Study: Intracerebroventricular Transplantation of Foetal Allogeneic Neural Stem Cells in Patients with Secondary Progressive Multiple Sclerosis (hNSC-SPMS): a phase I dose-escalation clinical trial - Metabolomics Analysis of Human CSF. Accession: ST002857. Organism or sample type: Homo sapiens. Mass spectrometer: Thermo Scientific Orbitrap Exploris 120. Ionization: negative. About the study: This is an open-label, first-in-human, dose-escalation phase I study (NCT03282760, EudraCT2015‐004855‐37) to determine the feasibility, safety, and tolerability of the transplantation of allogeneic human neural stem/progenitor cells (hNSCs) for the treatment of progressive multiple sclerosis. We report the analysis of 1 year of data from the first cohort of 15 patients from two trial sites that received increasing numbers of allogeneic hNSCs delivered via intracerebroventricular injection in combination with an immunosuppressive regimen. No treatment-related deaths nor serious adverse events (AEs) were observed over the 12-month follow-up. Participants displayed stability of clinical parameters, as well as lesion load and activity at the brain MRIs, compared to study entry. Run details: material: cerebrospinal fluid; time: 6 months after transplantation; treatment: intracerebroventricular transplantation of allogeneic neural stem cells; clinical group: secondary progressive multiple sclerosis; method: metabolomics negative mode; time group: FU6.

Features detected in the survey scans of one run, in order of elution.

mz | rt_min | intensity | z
464.059 | 2.30 | 3.0e5 | -
89.042 | 2.30 | 2.1e5 | -
512.039 | 2.30 | 1.9e5 | -
463.059 | 2.31 | 5.5e5 | -
486.020 | 2.31 | 4.1e5 | -
540.093 | 2.31 | 2.5e5 | -
165.019 | 2.31 | 1.7e5 | -
135.042 | 2.31 | 1.2e5 | -
688.144 | 2.31 | 1.3e6 | 1
271.228 | 2.31 | 6.9e5 | -
595.120 | 2.31 | 6.7e5 | -
593.123 | 2.31 | 5.4e5 | 1
662.056 | 2.31 | 4.9e5 | 1
82.954 | 2.31 | 3.2e5 | -
715.126 | 2.31 | 2.9e5 | 1
277.184 | 2.31 | 1.3e5 | -
147.947 | 2.31 | 1.0e5 | -
729.142 | 2.32 | 9.8e5 | 1
269.212 | 2.32 | 4.9e5 | 1
377.299 | 2.32 | 2.3e5 | -
329.288 | 2.32 | 1.9e5 | -
403.325 | 2.32 | 1.6e5 | -
381.196 | 2.32 | 1.2e5 | -
943.184 | 2.32 | 3.8e5 | -
283.050 | 2.32 | 2.9e5 | -
377.039 | 2.32 | 2.3e5 | -
611.329 | 2.32 | 1.2e5 | -
163.040 | 2.32 | 1.2e5 | -
366.163 | 2.32 | 1.1e5 | -
171.103 | 2.32 | 9.7e4 | -
677.550 | 2.32 | 7.8e4 | -
315.058 | 2.32 | 2.1e5 | -
732.116 | 2.32 | 1.7e5 | 1
401.141 | 2.32 | 1.1e5 | -
897.153 | 2.32 | 1.1e5 | -
112.955 | 2.32 | 1.1e5 | -
445.085 | 2.33 | 1.0e6 | -
501.069 | 2.33 | 9.0e5 | -
669.120 | 2.33 | 7.2e5 | 1
526.091 | 2.33 | 5.3e5 | -
705.097 | 2.33 | 5.0e5 | 1
221.155 | 2.33 | 3.9e5 | -
805.105 | 2.33 | 2.0e5 | 1
520.393 | 2.33 | 1.6e5 | -
408.269 | 2.33 | 1.3e5 | -
503.067 | 2.33 | 1.2e5 | -
527.450 | 2.33 | 1.1e5 | -
156.912 | 2.33 | 1.1e5 | -
793.579 | 2.33 | 1.1e5 | -
539.326 | 2.33 | 8.8e4 | -
795.166 | 2.33 | 8.2e4 | -
945.183 | 2.33 | 3.3e5 | 1
944.185 | 2.33 | 3.2e5 | -
166.994 | 2.33 | 3.1e5 | -
429.301 | 2.33 | 3.0e5 | -
333.138 | 2.33 | 2.7e5 | -
525.201 | 2.33 | 2.7e5 | -
197.155 | 2.33 | 2.5e5 | -
617.482 | 2.33 | 1.7e5 | -
135.895 | 2.33 | 1.6e5 | -
253.075 | 2.33 | 1.3e5 | -
340.203 | 2.33 | 1.3e5 | -
160.937 | 2.33 | 1.0e5 | -
465.038 | 2.33 | 9.8e4 | -
702.597 | 2.33 | 9.7e4 | -
948.182 | 2.33 | 9.7e4 | -
179.056 | 2.33 | 9.0e4 | -
819.595 | 2.33 | 8.4e4 | -
369.259 | 2.33 | 6.9e4 | -
515.450 | 2.34 | 3.9e5 | -
525.041 | 2.34 | 1.9e5 | -
561.018 | 2.34 | 1.8e5 | -
392.317 | 2.34 | 1.8e5 | -
427.182 | 2.34 | 1.4e5 | -
421.299 | 2.34 | 8.6e4 | -
443.196 | 2.34 | 6.8e4 | -
368.266 | 2.34 | 3.2e5 | -
512.362 | 2.34 | 1.8e5 | -
161.914 | 2.34 | 1.5e5 | -
103.004 | 2.34 | 1.3e5 | -
527.253 | 2.34 | 1.2e5 | -
489.014 | 2.34 | 1.2e5 | -
355.249 | 2.34 | 1.2e5 | -
404.292 | 2.34 | 9.9e4 | -
397.255 | 2.34 | 9.1e4 | -
417.172 | 2.34 | 7.3e4 | -
485.020 | 2.35 | 1.3e6 | 1
509.064 | 2.35 | 1.1e6 | 1
333.228 | 2.35 | 8.6e5 | -
803.106 | 2.35 | 2.8e5 | -
659.027 | 2.35 | 1.8e5 | -
313.042 | 2.35 | 1.8e5 | -
418.344 | 2.35 | 1.6e5 | -
217.854 | 2.35 | 1.5e5 | -
391.125 | 2.35 | 1.4e5 | -
142.020 | 2.35 | 8.9e4 | -
376.041 | 2.35 | 1.4e6 | 1
449.098 | 2.35 | 1.3e6 | 1
507.031 | 2.35 | 8.0e5 | -
413.015 | 2.35 | 7.3e5 | -
436.041 | 2.35 | 6.4e5 | 1
377.039 | 2.35 | 4.1e5 | -
437.128 | 2.35 | 3.9e5 | -
282.995 | 2.35 | 2.9e5 | -
509.027 | 2.35 | 1.9e5 | -
803.160 | 2.35 | 1.6e5 | 1
956.151 | 2.35 | 1.4e5 | 1
655.068 | 2.35 | 1.3e5 | -
118.918 | 2.35 | 1.1e5 | -
581.050 | 2.35 | 1.1e5 | -
359.011 | 2.35 | 6.7e4 | -
371.066 | 2.36 | 1.2e6 | 1
134.866 | 2.36 | 7.7e5 | -
149.061 | 2.36 | 8.1e4 | -
613.112 | 2.36 | 7.8e4 | -
389.040 | 2.36 | 7.3e5 | -
515.067 | 2.36 | 4.7e5 | 1
806.135 | 2.36 | 4.3e5 | 1
237.044 | 2.36 | 1.7e5 | -
789.144 | 2.36 | 1.4e5 | 1
121.030 | 2.36 | 1.1e5 | -
822.117 | 2.36 | 1.0e5 | -
613.560 | 2.36 | 7.9e4 | -
515.450 | 2.37 | 6.2e5 | 1
491.360 | 2.37 | 2.1e5 | -
159.942 | 2.37 | 8.8e4 | -
785.054 | 2.37 | 8.7e4 | -
169.834 | 2.37 | 7.7e4 | -
881.083 | 2.37 | 1.1e5 | 1
114.949 | 2.37 | 9.9e4 | -
645.130 | 2.37 | 5.5e5 | 1
559.039 | 2.37 | 5.2e5 | 1
586.058 | 2.37 | 3.1e5 | -
536.381 | 2.37 | 2.2e5 | -
493.033 | 2.37 | 1.7e5 | -
115.004 | 2.37 | 1.3e5 | -
417.285 | 2.37 | 1.3e5 | -
468.989 | 2.37 | 1.3e5 | -
673.149 | 2.37 | 1.3e5 | -
669.298 | 2.37 | 9.3e4 | -
635.037 | 2.38 | 1.2e6 | 1
599.060 | 2.38 | 1.1e6 | 1
519.104 | 2.38 | 7.3e5 | 1
441.066 | 2.38 | 2.5e5 | -
672.149 | 2.38 | 1.8e5 | -
614.358 | 2.38 | 8.2e4 | -
284.268 | 2.38 | 8.1e4 | -
179.035 | 2.38 | 7.6e4 | -
409.273 | 2.38 | 1.1e6 | 1
419.302 | 2.38 | 4.1e5 | -
373.063 | 2.38 | 1.4e5 | -
297.244 | 2.39 | 3.3e5 | -
649.089 | 2.39 | 2.9e5 | -
211.046 | 2.39 | 1.4e6 | -
450.093 | 2.39 | 1.2e6 | 1
595.102 | 2.39 | 8.0e5 | 1
74.991 | 2.39 | 7.5e5 | -
89.024 | 2.39 | 6.6e5 | -
247.044 | 2.39 | 6.5e5 | -
359.047 | 2.39 | 6.2e5 | -
169.034 | 2.39 | 6.1e5 | -
99.926 | 2.39 | 4.5e5 | -
469.283 | 2.39 | 3.6e5 | -
282.995 | 2.39 | 2.7e5 | -
585.528 | 2.39 | 2.7e5 | -
477.129 | 2.39 | 2.2e5 | -
535.413 | 2.39 | 1.7e5 | -
116.972 | 2.39 | 1.5e5 | -
507.085 | 2.39 | 1.4e5 | -
147.959 | 2.39 | 1.2e5 | -
295.228 | 2.39 | 1.2e5 | -
300.026 | 2.40 | 5.6e5 | -
68.996 | 2.40 | 3.9e5 | -
821.116 | 2.40 | 2.4e5 | -
167.020 | 2.40 | 2.4e5 | -
236.096 | 2.40 | 2.3e5 | -
309.138 | 2.40 | 2.3e5 | -
509.261 | 2.40 | 2.0e5 | -
309.174 | 2.40 | 1.5e5 | -
407.257 | 2.40 | 1.4e6 | -
92.021 | 2.40 | 2.7e5 | -
441.263 | 2.40 | 2.7e5 | -
454.274 | 2.40 | 2.6e5 | -
859.091 | 2.40 | 2.5e5 | -
701.594 | 2.40 | 2.1e5 | -
474.387 | 2.40 | 1.3e5 | -
126.965 | 2.41 | 6.8e5 | -
503.065 | 2.41 | 1.4e6 | -
228.966 | 2.41 | 1.2e6 | -
445.085 | 2.41 | 1.0e6 | 1
523.116 | 2.41 | 1.0e6 | -
581.031 | 2.41 | 8.9e5 | -
455.048 | 2.41 | 4.9e5 | -
533.352 | 2.41 | 4.2e5 | -
389.292 | 2.41 | 3.9e5 | -
525.114 | 2.41 | 2.1e5 | -
857.093 | 2.41 | 2.7e5 | -
453.037 | 2.42 | 6.0e5 | -
437.025 | 2.42 | 1.4e6 | -
539.094 | 2.42 | 1.0e6 | -
